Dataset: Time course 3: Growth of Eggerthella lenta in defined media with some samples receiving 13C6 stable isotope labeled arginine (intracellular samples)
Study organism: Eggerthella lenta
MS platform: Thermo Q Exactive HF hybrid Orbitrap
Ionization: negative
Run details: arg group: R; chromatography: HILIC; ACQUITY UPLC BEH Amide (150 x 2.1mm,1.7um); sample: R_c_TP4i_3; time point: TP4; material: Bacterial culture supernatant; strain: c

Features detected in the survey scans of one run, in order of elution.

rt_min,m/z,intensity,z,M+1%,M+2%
10.55,174.9263,3.2e4,-,-,-
10.55,174.9146,2.2e4,-,-,-
10.56,208.9170,2.0e4,-,-,-
10.58,146.9613,4.0e4,-,-,-
10.59,100.9336,1.6e5,-,-,-
10.61,294.9151,2.0e4,-,-,-
10.61,246.8866,1.4e4,-,-,-
10.62,129.0558,8.5e4,-,-,-
10.62,320.8865,4.9e4,-,-,-
10.62,178.9491,3.5e4,-,-,-
10.62,388.8744,1.9e4,-,-,-
10.62,378.8679,1.6e4,-,-,-
10.62,174.9649,1.2e4,-,-,-
10.62,378.8242,1.1e4,-,-,-
10.63,130.0510,1.3e5,-,-,-
10.63,171.9318,1.4e4,-,-,-
10.63,117.0220,1.2e4,-,-,-
10.64,102.0197,1.2e5,-,-,-
10.64,175.9595,5.2e4,-,-,-
10.64,129.9364,2.6e4,-,-,-
10.69,91.0203,4.1e4,-,-,-
10.70,176.9603,2.2e4,-,-,-
10.70,164.9272,1.6e4,-,-,-
10.71,111.0200,1.2e5,-,-,-
10.71,146.9613,3.9e4,-,-,-
10.71,310.9313,2.0e4,-,-,-
10.73,118.0510,1.1e5,-,-,-
10.75,202.9291,3.9e4,-,-,-
10.75,326.8526,2.1e4,-,-,-
10.75,96.9720,1.3e4,-,-,-
10.75,174.9159,1.2e4,-,-,-
10.79,130.0510,1.5e5,-,-,-
10.79,111.0200,1.4e5,-,-,-
10.79,116.9209,5.2e4,-,-,-
10.79,146.9613,3.2e4,-,-,-
10.79,394.8402,1.7e4,-,-,-
10.79,174.9996,1.7e4,-,-,-
10.86,174.9131,1.3e4,-,-,-
10.86,112.9633,1.2e4,-,-,-
10.91,146.9614,2.1e4,-,-,-
10.91,192.9002,1.6e4,-,-,-
10.94,229.8743,1.9e4,-,-,-
10.94,212.0187,1.3e4,-,-,-
10.94,348.8595,1.1e4,-,-,-
10.95,285.9087,3.0e4,-,-,-
11.06,91.0004,1.7e4,-,-,-
11.06,96.9529,1.2e4,-,-,-
11.06,116.9969,1.2e4,-,-,-
11.07,91.0200,4.7e4,-,-,-
11.07,212.1338,1.1e4,-,-,-
11.17,118.0510,9.4e4,-,-,-
11.19,129.9758,7.4e4,-,-,-
11.23,111.0200,1.2e5,-,-,-
11.30,130.0510,1.4e5,-,-,-
11.30,118.0510,9.9e4,-,-,-
11.30,61.9791,2.2e4,-,-,-
11.30,146.9325,1.4e4,-,-,-
11.30,212.0171,1.3e4,-,-,-
11.34,146.9612,1.2e4,-,-,-
11.36,111.0200,1.4e5,-,-,-
11.36,118.0510,1.1e5,-,-,-
11.36,98.0248,8.8e4,-,-,-
11.36,146.9983,1.6e4,-,-,-
11.39,146.9686,1.4e4,-,-,-
11.45,130.0510,1.4e5,-,-,-
11.45,111.0200,1.4e5,-,-,-
11.45,129.0558,1.1e5,-,-,-
11.46,118.9267,1.1e4,-,-,-
11.49,91.0201,4.1e4,-,-,-
11.50,111.0201,1.4e5,-,-,-
11.53,91.0190,4.2e4,-,-,-
11.57,61.9974,2.2e4,-,-,-
11.57,113.0083,1.2e4,-,-,-
11.58,111.0201,1.4e5,-,-,-
11.58,102.0197,1.1e5,1,5,-
11.58,91.0004,1.7e4,-,-,-
11.59,212.1341,1.1e4,-,-,-
11.61,90.9992,1.5e4,-,-,-
11.62,61.9797,2.2e4,-,-,-
11.62,212.0197,1.2e4,-,-,-
11.65,118.9267,1.1e4,-,-,-
11.66,146.9979,1.5e4,-,-,-
11.66,146.9718,1.3e4,-,-,-
11.67,212.1304,1.2e4,-,-,-
11.69,130.0510,1.4e5,-,-,-
11.69,150.9829,1.2e4,-,-,-
11.70,152.9786,3.9e4,-,-,-
11.70,61.9873,1.5e4,-,-,-
11.70,116.9964,1.4e4,-,-,-
11.73,90.9995,1.2e4,-,-,-
11.74,146.9686,1.7e4,-,-,-
11.78,111.0201,1.4e5,-,-,-
11.78,102.0197,9.7e4,-,-,-
11.82,91.0086,1.6e4,-,-,-
11.84,61.9792,2.4e4,-,-,-
11.88,129.0558,1.2e5,-,-,-
11.88,146.9985,2.1e4,-,-,-
